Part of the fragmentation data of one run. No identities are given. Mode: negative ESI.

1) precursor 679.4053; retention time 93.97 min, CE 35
211.202 100
249.158 68
253.063 6
415.363 10
429.372 51
443.174 7
447.312 52
485.172 8
499.486 4
557.410 6
633.131 9
635.271 21
660.970 5
661.694 4

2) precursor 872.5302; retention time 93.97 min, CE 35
728.878 3
768.897 4
812.754 11
813.410 100
815.502 2
827.283 61
829.010 5
837.437 2

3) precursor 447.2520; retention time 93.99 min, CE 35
279.250 28
280.236 100

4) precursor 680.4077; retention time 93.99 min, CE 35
211.109 100
212.247 48
249.293 79
250.263 40
252.986 19
281.113 38
330.927 22
415.340 16
429.171 55
430.204 43
447.251 78
448.265 48
461.285 17
662.015 52

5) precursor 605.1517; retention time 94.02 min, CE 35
269.112 100
311.235 4
443.181 6
455.269 2
473.201 27
545.268 22
563.177 64
587.459 3

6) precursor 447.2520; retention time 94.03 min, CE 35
185.221 3
212.050 5
253.084 3
254.850 2
279.278 100
389.245 2
404.463 4
412.315 3
430.236 7
431.258 5

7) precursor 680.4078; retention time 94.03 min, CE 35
211.185 100
212.220 49
249.221 62
250.201 40
253.123 11
330.965 13
415.452 14
429.197 54
430.253 19
447.205 34
448.167 32
558.148 15
661.627 23
662.613 14

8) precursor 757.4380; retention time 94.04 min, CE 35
265.294 11
506.227 13
543.410 13
559.516 16
564.032 12
659.249 13
675.130 18
681.121 100
681.743 20
695.003 25
712.706 36
713.626 61
738.664 15
742.031 11

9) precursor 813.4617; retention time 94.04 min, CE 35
535.274 100
536.308 21
537.264 48
561.382 34
562.245 10
563.303 42
564.502 5
579.268 5
741.469 6
745.249 6
747.510 8
765.661 10
770.775 5
797.286 7

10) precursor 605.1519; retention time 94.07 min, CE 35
269.034 100
311.156 4
443.121 3
473.264 37
545.262 30
563.212 70
587.173 5

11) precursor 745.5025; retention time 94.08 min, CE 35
255.218 100
256.292 36
279.209 85
280.238 33
415.314 42
416.246 11
489.296 10
490.296 11
507.281 11
508.215 14
509.312 10
510.375 9
681.943 17
728.105 12

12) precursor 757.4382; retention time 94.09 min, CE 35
279.339 14
415.476 8
446.512 13
669.361 11
674.932 30
681.222 100
683.144 26
697.706 15
713.121 33
713.760 15
714.662 12
727.391 19
741.792 11
743.388 11

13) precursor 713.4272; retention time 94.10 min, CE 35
253.218 28
275.052 33
277.307 60
279.291 80
349.224 41
367.228 45
449.743 30
459.345 38
483.461 24
515.125 25
522.724 30
650.402 43
692.996 100
695.572 57

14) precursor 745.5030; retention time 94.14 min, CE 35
255.282 79
256.259 35
279.338 100
415.264 24
465.335 8
483.267 25
484.313 7
489.321 13
490.255 9
507.140 21
508.255 11
509.485 22
510.382 11
682.139 16

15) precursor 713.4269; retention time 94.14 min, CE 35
253.227 37
279.217 100
327.188 32
388.180 24
389.450 21
407.147 18
459.282 71
461.295 17
500.988 17
537.232 24
634.019 33
659.777 27
667.125 27
692.872 47

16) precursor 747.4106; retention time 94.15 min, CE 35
255.216 79
279.294 81
280.290 100
392.259 13
416.258 31
490.307 10
507.978 27
509.497 24
510.485 11
575.388 15
679.205 13
689.861 13
727.230 13
729.734 14

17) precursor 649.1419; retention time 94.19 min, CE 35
323.357 5
375.387 4
391.820 4
419.350 8
515.208 10
519.604 4
563.193 5
573.217 6
587.536 11
605.251 100
613.573 4
630.557 9
631.385 15
631.988 13

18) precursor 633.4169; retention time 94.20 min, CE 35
445.395 36
461.294 34
463.354 37
499.230 13
521.359 38
539.316 51
549.080 17
557.353 80
561.361 16
573.636 17
575.727 14
589.701 30
615.303 100
616.266 42

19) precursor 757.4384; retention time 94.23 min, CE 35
295.359 2
427.469 3
446.943 5
507.425 3
679.116 100
693.396 8
702.679 2
710.719 9
739.661 4

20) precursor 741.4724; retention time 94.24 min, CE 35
277.251 12
413.222 2
505.358 100
680.438 2

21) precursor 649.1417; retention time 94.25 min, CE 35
384.137 7
447.796 5
479.234 9
515.617 6
545.101 10
573.014 9
576.407 5
587.435 5
588.961 12
594.687 7
595.425 5
605.268 100
631.070 30
631.760 10

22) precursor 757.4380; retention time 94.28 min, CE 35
381.315 2
679.113 100
710.510 8

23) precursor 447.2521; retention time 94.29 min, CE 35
279.266 100

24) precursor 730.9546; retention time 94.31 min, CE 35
255.074 38
269.018 44
281.008 67
386.142 40
419.252 86
449.209 31
452.313 31
530.947 33
603.229 50
680.426 100
684.280 54
687.727 40
695.414 50
713.307 82

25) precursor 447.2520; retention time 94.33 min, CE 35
211.167 3
279.290 100

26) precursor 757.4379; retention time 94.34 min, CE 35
338.082 13
433.089 6
495.211 16
531.852 6
550.724 7
660.534 7
679.277 9
680.149 100
711.822 15
712.601 57
714.483 8
722.576 6
737.885 6
746.800 6

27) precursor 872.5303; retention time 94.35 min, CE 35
812.404 100
813.875 2
826.402 58

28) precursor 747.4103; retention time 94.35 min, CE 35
255.203 70
279.190 94
280.209 100
281.329 23
415.452 25
416.363 13
483.509 12
484.283 12
489.253 16
490.273 29
509.236 22
510.349 29
701.155 11
729.427 12

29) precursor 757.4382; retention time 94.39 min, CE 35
275.984 7
427.402 8
477.143 4
533.100 5
656.161 4
674.631 4
680.227 100
699.173 6
710.384 8
712.489 94
713.269 6
714.370 6
739.847 10
740.671 6

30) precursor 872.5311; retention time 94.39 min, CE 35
745.598 3
811.889 3
812.497 100
826.292 61
854.233 2

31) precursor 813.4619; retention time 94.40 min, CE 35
226.914 5
325.373 5
533.283 46
534.164 18
535.404 100
536.286 15
559.179 8
561.255 73
562.366 4
563.363 14
745.428 15
751.687 4
792.940 11
795.484 5

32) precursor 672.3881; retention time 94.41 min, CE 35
213.137 100
241.170 22
270.147 6
279.323 97
392.390 5
408.966 6
476.326 49
552.347 5
585.380 7
594.571 6
623.235 7
626.224 4
628.420 8
653.312 7

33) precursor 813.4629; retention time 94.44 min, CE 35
227.046 5
293.133 7
533.252 28
534.566 12
535.333 100
536.069 9
536.676 10
559.339 6
561.328 46
562.845 5
563.473 5
745.550 10
792.794 15
795.144 5

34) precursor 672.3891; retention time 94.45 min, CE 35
213.072 44
255.245 12
279.320 100
280.351 17
332.091 4
458.311 4
476.411 28
588.243 6
611.782 4
626.036 10
628.153 10
636.347 5
650.022 7
653.586 5

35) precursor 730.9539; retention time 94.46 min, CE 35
218.840 32
281.130 90
295.280 51
331.055 55
381.080 100
391.124 37
413.188 29
442.383 36
480.925 48
548.425 29
684.260 60
711.079 52
712.336 57
713.194 37

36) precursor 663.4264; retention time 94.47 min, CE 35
483.329 22
500.398 17
529.159 13
571.828 12
590.234 16
599.185 14
605.240 28
617.213 100
619.510 28
626.321 25
627.582 14
635.192 13
642.946 30
645.637 67

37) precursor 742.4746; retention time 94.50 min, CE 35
277.285 11
278.313 6
279.315 2
281.279 2
412.307 3
483.337 3
505.275 100
506.364 63

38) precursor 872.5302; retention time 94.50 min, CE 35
253.096 3
279.205 2
365.375 4
603.304 2
619.591 3
711.568 3
785.567 3
812.376 6
813.531 100
814.413 3
827.334 67
829.316 5

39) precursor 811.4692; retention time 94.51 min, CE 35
532.171 10
533.407 100
551.602 10
559.287 52
560.224 15
577.170 11
726.895 17
743.580 14
751.129 41
751.792 9
765.586 9
767.072 8
777.718 8
779.365 8

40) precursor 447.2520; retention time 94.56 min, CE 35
212.227 4
279.255 28
280.296 100

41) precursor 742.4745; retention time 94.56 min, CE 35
277.237 11
281.288 2
412.021 6
505.331 100
506.309 62
658.344 2

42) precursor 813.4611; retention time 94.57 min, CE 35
523.512 6
535.296 100
536.329 24
537.380 71
561.228 31
562.399 21
563.285 51
564.323 8
685.486 5
702.815 5
735.094 12
741.357 5
771.770 7
797.133 6

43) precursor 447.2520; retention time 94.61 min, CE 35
211.208 4
212.188 5
279.248 28
280.297 100

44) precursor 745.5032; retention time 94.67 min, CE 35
255.169 95
256.288 42
279.147 100
280.201 60
391.103 10
415.349 18
416.346 15
465.416 12
483.390 13
489.252 15
507.348 19
508.300 10
509.359 28
682.023 10

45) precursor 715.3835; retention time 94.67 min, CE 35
255.106 9
279.278 26
280.246 6
429.345 8
447.097 8
452.081 4
459.548 9
461.441 15
479.243 5
655.209 6
671.458 6
679.132 100
697.302 8
699.645 25

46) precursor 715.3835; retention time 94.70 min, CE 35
211.186 7
249.264 5
253.192 3
282.293 2
447.422 9
452.096 3
461.370 8
656.716 3
669.156 4
671.063 10
679.213 100
697.453 4
699.710 23

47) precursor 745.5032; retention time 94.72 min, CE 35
255.294 80
279.217 100
280.276 58
415.296 28
416.309 12
465.327 7
483.380 8
489.332 13
507.233 29
508.143 19
509.231 15
510.358 11
682.132 22
727.820 12

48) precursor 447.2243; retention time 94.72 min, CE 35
211.110 12
279.235 100

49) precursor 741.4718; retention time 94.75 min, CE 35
277.179 13
279.211 3
413.380 3
483.341 3
505.297 100

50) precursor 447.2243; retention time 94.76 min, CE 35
211.197 14
253.095 3
279.237 100

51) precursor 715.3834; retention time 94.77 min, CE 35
250.249 11
279.349 12
419.392 7
447.356 9
450.766 5
461.247 21
462.412 12
485.330 7
610.086 6
679.171 38
680.342 100
698.419 9
699.698 32
700.610 33

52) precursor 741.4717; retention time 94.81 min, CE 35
253.306 2
277.201 14
483.212 3
505.329 100

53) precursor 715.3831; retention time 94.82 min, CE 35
255.297 5
447.195 4
448.096 5
453.239 3
461.329 17
462.534 4
477.117 3
632.291 2
649.286 3
679.080 28
680.163 100
697.726 5
699.694 33
700.517 5

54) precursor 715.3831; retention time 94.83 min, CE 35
211.081 13
281.176 11
429.351 7
447.223 19
462.432 12
571.576 15
657.668 15
670.927 11
672.936 19
679.142 100
680.276 20
681.353 25
699.073 8
700.654 16

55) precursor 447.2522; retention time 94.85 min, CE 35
211.165 25
253.149 5
279.269 100

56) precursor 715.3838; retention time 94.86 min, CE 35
281.315 12
447.408 8
448.926 9
461.268 8
462.367 10
571.545 14
626.940 11
671.357 13
673.048 12
678.697 8
679.355 100
680.303 29
681.198 41
700.643 35

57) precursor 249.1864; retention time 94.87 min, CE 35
177.040 2
190.978 4
205.164 100
221.265 5
229.138 3
231.141 25

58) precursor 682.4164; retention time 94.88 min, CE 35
211.174 100
212.153 46
249.188 62
251.313 28
252.253 16
431.170 55
432.346 33
448.332 32
449.373 92
623.117 29
637.718 21
638.554 23
646.471 17
664.445 47

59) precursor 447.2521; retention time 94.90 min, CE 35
211.230 36
253.108 8
279.278 100

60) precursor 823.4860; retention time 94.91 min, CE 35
279.075 39
325.337 13
435.137 12
597.237 24
665.873 13
737.717 17
759.171 27
762.895 46
763.646 100
777.223 37
778.623 33
780.714 15
786.826 18
806.272 18

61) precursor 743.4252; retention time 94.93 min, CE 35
255.261 3
277.263 6
278.162 4
279.340 12
483.336 3
505.319 28
506.375 44
507.292 100
725.742 3

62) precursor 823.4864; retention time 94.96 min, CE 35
245.024 19
281.170 20
576.792 28
620.607 19
651.438 18
653.042 19
695.046 21
699.216 23
725.905 22
762.516 28
763.377 26
779.099 30
787.596 100
805.421 34

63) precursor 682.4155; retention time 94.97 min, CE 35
211.145 84
212.157 99
213.125 70
249.227 63
250.216 100
279.288 37
415.384 38
431.385 47
432.147 46
447.673 58
448.470 43
449.285 69
450.179 39
664.476 33

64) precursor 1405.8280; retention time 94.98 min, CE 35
707.256 17
784.357 13
844.184 27
924.154 17
943.978 35
1173.920 13
1385.184 28
1385.935 100

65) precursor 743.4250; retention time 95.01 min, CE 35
253.235 2
279.293 17
412.233 4
415.276 3
483.334 3
489.348 3
505.430 31
506.555 51
507.320 100

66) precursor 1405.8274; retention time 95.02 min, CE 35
1044.007 6
1365.947 11
1385.764 100

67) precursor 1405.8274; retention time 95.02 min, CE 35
843.911 12
1207.613 27
1226.524 14
1365.906 18
1385.880 100
1386.882 73

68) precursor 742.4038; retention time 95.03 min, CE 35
277.272 9
413.261 3
505.305 100
506.289 22

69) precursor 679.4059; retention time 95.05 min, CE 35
211.161 100
235.173 2
249.256 81
253.181 7
415.461 13
429.286 54
443.269 2
447.228 66
485.008 14

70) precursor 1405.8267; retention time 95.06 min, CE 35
1366.013 51
1367.076 15
1385.865 94
1386.750 100

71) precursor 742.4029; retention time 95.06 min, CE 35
277.166 12
278.182 5
505.315 100
506.391 27

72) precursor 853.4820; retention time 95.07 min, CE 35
372.296 13
379.247 21
525.360 15
563.063 28
638.632 24
653.571 30
707.522 34
728.876 14
785.407 38
793.474 15
799.433 41
807.204 100
817.015 19
835.298 90

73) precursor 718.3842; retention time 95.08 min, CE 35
458.531 5
464.321 5
595.006 4
655.010 10
671.777 10
672.482 4
673.627 6
679.195 10
680.342 100
681.448 7
682.417 7
699.118 4
700.595 17
701.646 15

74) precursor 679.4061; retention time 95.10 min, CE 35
211.177 100
235.113 2
249.197 80
253.142 9
415.503 9
429.306 52
443.482 3
447.164 55
485.084 11

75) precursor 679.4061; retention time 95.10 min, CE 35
211.127 100
235.094 3
249.208 76
253.174 8
415.448 24
425.465 2
429.269 58
443.397 5
447.156 57
461.304 3
485.057 13
661.377 3

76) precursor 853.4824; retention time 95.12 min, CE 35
379.095 28
535.459 35
578.397 18
610.865 23
705.160 19
708.665 27
719.267 15
772.863 15
789.001 17
795.218 26
806.543 61
807.378 100
808.946 19
835.165 42

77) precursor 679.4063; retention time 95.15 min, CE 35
211.223 100
235.110 2
249.267 73
253.057 7
415.364 21
429.248 58
443.371 5
447.216 59
461.499 2
485.051 13
661.481 3

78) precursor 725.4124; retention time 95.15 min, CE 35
277.249 8
279.322 9
430.359 6
448.186 7
461.433 4
463.228 5
505.525 5
594.176 5
663.951 5
679.478 29
680.218 100
705.832 3
707.050 8
707.687 4

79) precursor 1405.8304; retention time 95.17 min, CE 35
497.018 24
1386.853 100

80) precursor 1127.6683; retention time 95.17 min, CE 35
431.525 100
473.414 92
951.298 76

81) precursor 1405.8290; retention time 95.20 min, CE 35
713.019 97
963.281 31
1363.693 100
1386.998 59

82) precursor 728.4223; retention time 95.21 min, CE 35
265.279 9
322.169 11
477.939 31
496.292 100
506.095 17
534.382 37
585.765 10
660.635 11
669.744 24
682.097 77
683.900 12
692.847 26
710.866 22
711.712 11

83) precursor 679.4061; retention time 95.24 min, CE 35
211.191 100
212.194 65
213.177 24
249.175 89
417.492 33
429.336 20
430.314 59
431.280 37
447.299 15
448.285 41
449.298 36
485.886 12
662.823 11
663.499 17

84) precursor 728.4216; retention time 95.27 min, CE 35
301.918 14
320.251 18
334.173 8
412.309 10
420.320 12
425.281 9
431.191 18
462.253 10
478.147 17
496.321 100
679.975 7
682.173 72
709.057 26
710.178 16

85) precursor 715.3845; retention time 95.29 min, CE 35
211.219 13
249.263 12
255.272 3
279.300 8
280.347 2
429.208 8
447.250 9
678.709 11
679.332 100
697.355 3
699.710 7

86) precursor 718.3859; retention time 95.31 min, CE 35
212.235 10
383.195 11
447.309 7
659.744 8
675.155 13
678.391 5
679.482 15
680.246 100
681.190 16
682.532 10
699.778 12
700.753 7
701.775 34
702.806 6

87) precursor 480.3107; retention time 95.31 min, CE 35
283.352 100

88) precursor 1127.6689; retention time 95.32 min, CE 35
523.972 42
801.086 42
1042.887 42
1062.767 29
1108.115 100

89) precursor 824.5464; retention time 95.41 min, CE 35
279.351 5
728.410 2
764.392 100
788.657 2
806.671 7

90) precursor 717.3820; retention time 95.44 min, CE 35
255.183 6
281.248 5
311.344 5
429.335 6
447.274 3
484.986 4
571.676 6
615.179 3
679.209 100
680.315 41
681.381 23
698.823 3
700.576 8
701.640 4

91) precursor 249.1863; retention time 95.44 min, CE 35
151.119 4
177.166 2
205.168 100
229.221 5
231.209 27

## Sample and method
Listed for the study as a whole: Petroselinum crispum, blank sample
MS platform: LTQ-FT (Thermo Fisher Scientific)
This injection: tissue: shoot; cultivar: Paramount; organism: Petroselinum crispum; treatment: greenhouse grown, 34S labeled
Study: LC-MS analysis of parsley
Accession: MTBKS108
